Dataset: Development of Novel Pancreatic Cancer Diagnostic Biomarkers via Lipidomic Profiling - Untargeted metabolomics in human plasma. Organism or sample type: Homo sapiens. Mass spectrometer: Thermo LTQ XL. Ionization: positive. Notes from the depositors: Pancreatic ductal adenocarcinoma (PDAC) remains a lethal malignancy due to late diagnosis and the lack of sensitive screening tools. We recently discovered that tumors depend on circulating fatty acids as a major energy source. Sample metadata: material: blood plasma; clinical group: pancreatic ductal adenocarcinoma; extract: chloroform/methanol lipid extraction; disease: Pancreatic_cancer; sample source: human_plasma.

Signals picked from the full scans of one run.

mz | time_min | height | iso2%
413.264 | 4.64 | 6.0e6 | -
391.282 | 4.65 | 1.8e7 | -
149.022 | 4.65 | 9.1e5 | -
279.158 | 4.65 | 7.3e5 | -
473.315 | 4.68 | 1.5e6 | -
310.309 | 4.69 | 6.2e6 | -
332.291 | 4.69 | 1.7e6 | -
371.314 | 4.70 | 2.7e6 | -
393.295 | 4.70 | 7.0e5 | -
381.296 | 4.71 | 7.4e5 | -
312.325 | 4.73 | 2.5e6 | -
298.309 | 4.75 | 8.0e5 | -
256.262 | 4.76 | 2.7e7 | 1
121.121 | 4.77 | 1.4e7 | -
284.293 | 4.77 | 4.4e5 | -
336.325 | 4.81 | 8.1e5 | -
104.114 | 4.81 | 4.3e5 | -
311.304 | 4.83 | 5.6e5 | -
199.168 | 4.85 | 2.8e5 | -
282.278 | 4.85 | 2.4e5 | -
149.116 | 4.85 | 2.1e5 | -
209.051 | 4.89 | 2.1e5 | -
325.308 | 4.91 | 2.6e5 | -
195.035 | 4.92 | 3.3e5 | -
281.171 | 4.92 | 3.2e5 | -
260.192 | 4.92 | 3.0e5 | -
230.247 | 4.92 | 2.9e5 | -
424.340 | 4.92 | 1.8e5 | -
326.340 | 4.93 | 2.7e6 | -
157.082 | 4.93 | 1.8e5 | -
280.262 | 4.97 | 2.3e5 | -
774.561 | 4.99 | 4.5e5 | -
270.278 | 5.00 | 2.4e6 | -
298.309 | 5.01 | 5.4e6 | -
320.291 | 5.01 | 5.0e5 | -
352.356 | 5.04 | 3.4e5 | -
312.325 | 5.05 | 3.8e5 | -
282.278 | 5.06 | 2.7e5 | -
149.116 | 5.06 | 1.6e5 | -
360.322 | 5.13 | 1.9e6 | -
